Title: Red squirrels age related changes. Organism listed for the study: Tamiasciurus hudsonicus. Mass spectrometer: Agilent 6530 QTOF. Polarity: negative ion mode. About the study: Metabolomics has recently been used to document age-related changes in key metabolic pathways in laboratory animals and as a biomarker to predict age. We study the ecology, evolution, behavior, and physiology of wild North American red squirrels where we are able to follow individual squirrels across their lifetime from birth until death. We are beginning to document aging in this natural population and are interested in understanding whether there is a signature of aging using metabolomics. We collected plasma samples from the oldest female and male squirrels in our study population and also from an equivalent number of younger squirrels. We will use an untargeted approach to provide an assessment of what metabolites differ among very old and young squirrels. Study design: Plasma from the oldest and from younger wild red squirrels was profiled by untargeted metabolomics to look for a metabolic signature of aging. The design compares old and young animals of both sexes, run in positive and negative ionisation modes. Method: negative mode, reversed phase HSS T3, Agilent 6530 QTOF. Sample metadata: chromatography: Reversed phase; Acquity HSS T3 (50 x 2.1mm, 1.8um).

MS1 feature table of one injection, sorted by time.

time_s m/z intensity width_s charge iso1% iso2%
92 338.182 1.8e3 5 1 23 -
92 139.016 1.7e3 6 - - -
92 389.186 1.5e3 7 - - -
92 213.010 1.4e3 7 - - -
93 229.069 1.0e4 4 1 13 -
93 253.093 7.0e3 12 - - -
93 245.061 6.5e3 8 - - -
93 222.990 3.3e3 26 - - -
93 283.103 2.7e3 13 - - -
93 239.021 2.3e3 5 - - -
93 73.030 1.5e3 5 - - -
93 205.036 4.9e3 7 - - -
93 203.050 2.7e3 6 - - -
93 174.076 1.5e3 5 - - -
94 258.144 2.0e3 6 - - -
94 244.067 1.8e3 9 - - -
95 334.115 1.5e3 8 - - -
96 260.046 1.4e3 12 - - -
96 147.065 1.7e3 10 - - -
96 310.149 1.4e3 3 - - -
97 283.161 2.7e3 10 1 19 -
97 266.061 2.2e3 8 - - -
97 226.073 1.6e3 12 - - -
97 247.043 1.6e3 2 - - -
97 256.031 1.5e3 7 - - -
97 250.032 1.5e3 10 - - -
97 188.045 4.5e3 15 - - -
98 165.037 2.2e3 12 - - -
98 255.960 2.1e3 8 - - -
98 199.072 3.7e3 9 1 15 -
99 162.839 9.7e3 64 - - -
99 342.001 1.6e3 20 1 24 -
99 161.987 4.8e3 10 - - -
100 142.051 1.5e3 4 - - -
101 248.975 1.8e3 7 - - -
103 197.051 4.1e3 6 - - -
103 128.053 3.2e3 11 - - -
104 197.808 2.4e3 24 - - -
104 384.045 1.7e3 11 1 28 48
105 384.048 1.9e3 11 1 26 -
105 195.810 2.2e3 22 - - -
108 219.076 1.6e3 11 - - -
108 239.013 1.5e3 8 - - -
109 227.904 2.2e3 8 - - -
109 229.902 1.4e3 11 - - -
109 229.069 7.6e3 4 1 13 -
109 139.016 1.5e3 5 - - -
110 286.072 7.5e3 4 - - -
110 264.091 2.9e3 4 1 26 -
111 205.035 2.8e3 5 - - -
112 144.066 2.3e3 5 - - -
113 322.883 4.0e3 8 1 13 -
113 267.094 2.0e3 5 - - -
113 601.331 2.0e3 4 1 23 -
113 219.002 1.7e3 6 - - -
113 279.993 4.7e3 7 - - -
113 296.018 2.6e3 8 - - -
113 197.048 2.4e3 2 - - -
114 187.026 2.8e3 9 - - -
114 312.102 2.3e3 5 - - -
114 345.072 1.9e3 5 - - -
114 258.021 1.7e3 7 - - -
114 322.096 2.5e3 7 - - -
114 410.992 2.5e3 6 - - -
114 284.908 1.8e3 7 - - -
114 374.048 1.5e3 5 - - -
114 345.069 1.5e3 5 - - -
115 198.017 5.7e3 7 - - -
115 219.999 5.1e3 8 1 12 -
115 182.046 4.2e3 7 1 18 -
115 320.885 3.8e3 8 1 13 -
115 344.072 3.1e3 4 - - -
115 256.031 2.4e3 9 - - -
115 401.035 2.3e3 6 - - -
115 286.912 1.4e3 6 - - -
115 287.913 2.9e3 10 - - -
115 340.107 2.7e3 8 1 17 -
115 285.985 1.9e3 8 - - -
116 285.916 3.4e3 10 - - -
116 290.001 1.7e3 5 - - -
116 324.879 1.5e3 6 - - -
118 157.008 2.5e3 8 - - -
123 204.982 3.4e3 11 - - -
123 102.957 1.5e3 21 - - -
124 463.230 3.8e3 5 1 23 -
125 157.011 1.9e3 12 - - -
125 164.836 3.5e3 65 - - -
126 160.842 1.1e4 64 - - -
126 201.124 2.2e3 5 - - -
127 164.942 2.1e3 8 - - -
127 131.035 4.4e3 4 - - -
127 911.885 4.4e3 4 2 86 -
127 141.016 1.8e3 6 - - -
127 922.878 1.5e3 4 2 92 -
129 524.245 2.2e3 6 1 20 -
129 187.108 1.8e3 6 - - -
129 514.217 1.5e3 5 1 48 34
129 492.234 4.3e3 5 1 30 35
129 293.055 2.3e3 8 - - -
130 305.055 1.7e3 6 - - -
